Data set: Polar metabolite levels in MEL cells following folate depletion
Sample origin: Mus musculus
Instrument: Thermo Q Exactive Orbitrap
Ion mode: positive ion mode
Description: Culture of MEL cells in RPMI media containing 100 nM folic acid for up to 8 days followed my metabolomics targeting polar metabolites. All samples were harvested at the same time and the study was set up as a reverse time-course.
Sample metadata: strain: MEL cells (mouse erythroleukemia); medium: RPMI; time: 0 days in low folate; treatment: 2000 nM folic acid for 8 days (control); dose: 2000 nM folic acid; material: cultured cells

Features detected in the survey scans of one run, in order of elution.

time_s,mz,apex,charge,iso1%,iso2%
338,148.025,6.6e4,-,-,-
338,577.414,6.0e4,-,-,-
338,373.242,5.7e4,-,-,-
338,205.086,5.7e4,-,-,-
340,259.103,4.3e5,-,-,-
340,128.045,9.1e4,-,-,-
340,202.035,9.0e4,-,-,-
340,164.092,8.6e4,-,-,-
340,279.093,6.9e4,-,-,-
340,172.153,6.8e4,-,-,-
340,280.162,6.3e4,-,-,-
340,288.119,5.7e4,-,-,-
343,183.149,1.5e5,-,-,-
343,228.123,9.7e4,-,-,-
344,211.200,9.8e4,-,-,-
346,169.134,6.6e4,-,-,-
346,203.183,6.6e4,-,-,-
347,88.051,1.3e5,-,-,-
347,217.101,9.0e4,-,-,-
347,170.117,8.0e4,-,-,-
347,211.169,7.6e4,-,-,-
347,238.180,6.5e4,-,-,-
347,209.201,6.1e4,-,-,-
349,153.051,6.2e4,-,-,-
350,162.083,2.2e5,-,-,-
350,344.163,1.9e5,-,-,-
350,132.096,6.8e4,-,-,-
350,281.174,6.7e4,-,-,-
350,142.086,6.1e4,-,-,-
351,83.060,6.8e4,-,-,-
351,180.102,6.1e4,-,-,-
353,131.162,1.6e5,-,-,-
353,704.520,8.4e4,-,-,-
353,136.022,7.3e4,-,-,-
353,129.139,6.2e4,-,-,-
354,223.093,4.2e5,-,-,-
354,773.622,7.6e4,-,-,-
356,84.044,5.1e5,-,-,-
356,167.154,3.3e5,-,-,-
356,126.053,2.6e5,-,-,-
356,168.090,1.5e5,-,-,-
356,132.107,1.3e5,-,-,-
356,143.056,8.7e4,-,-,-
356,91.743,8.5e4,-,-,-
356,241.059,7.2e4,-,-,-
356,279.093,5.8e4,-,-,-
356,117.139,5.7e4,-,-,-
356,285.206,5.6e4,-,-,-
357,163.073,2.2e5,-,-,-
357,247.166,1.2e5,-,-,-
357,220.118,9.9e4,-,-,-
357,269.211,9.6e4,-,-,-
357,200.032,8.4e4,-,-,-
357,142.086,8.2e4,-,-,-
357,116.045,8.1e4,-,-,-
357,311.185,8.1e4,-,-,-
357,383.217,7.8e4,-,-,-
357,157.170,7.6e4,-,-,-
357,730.537,7.6e4,-,-,-
357,138.122,7.4e4,-,-,-
357,300.120,7.4e4,-,-,-
357,373.241,6.7e4,-,-,-
357,245.233,6.7e4,-,-,-
357,163.133,6.2e4,-,-,-
357,214.191,6.0e4,-,-,-
359,184.058,3.9e5,-,-,-
359,469.436,1.6e5,-,-,-
359,273.119,1.6e5,-,-,-
359,162.131,1.0e5,-,-,-
359,193.134,6.4e4,-,-,-
359,175.119,5.7e4,-,-,-
360,206.040,2.2e5,-,-,-
360,128.058,1.0e5,-,-,-
360,238.180,9.0e4,-,-,-
360,250.051,7.8e4,-,-,-
360,162.007,7.0e4,-,-,-
360,141.123,6.5e4,-,-,-
360,307.044,6.1e4,-,-,-
360,284.331,5.6e4,-,-,-
361,164.080,4.7e5,-,-,-
361,84.044,4.6e5,-,-,-
361,162.069,3.9e5,-,-,-
361,87.100,3.4e5,-,-,-
361,370.233,2.1e5,-,-,-
361,170.096,1.7e5,-,-,-
361,133.099,1.0e5,-,-,-
361,162.065,8.4e4,-,-,-
361,155.118,7.6e4,-,-,-
361,273.048,6.3e4,-,-,-
363,162.070,4.0e5,-,-,-
363,162.084,2.5e5,-,-,-
363,123.040,1.2e5,-,-,-
363,290.123,1.1e5,-,-,-
363,200.128,7.8e4,-,-,-
363,226.191,7.0e4,-,-,-
363,470.439,6.3e4,-,-,-
363,429.278,6.2e4,-,-,-
363,216.196,6.0e4,-,-,-
363,748.610,5.9e4,-,-,-
364,137.046,4.0e5,-,-,-
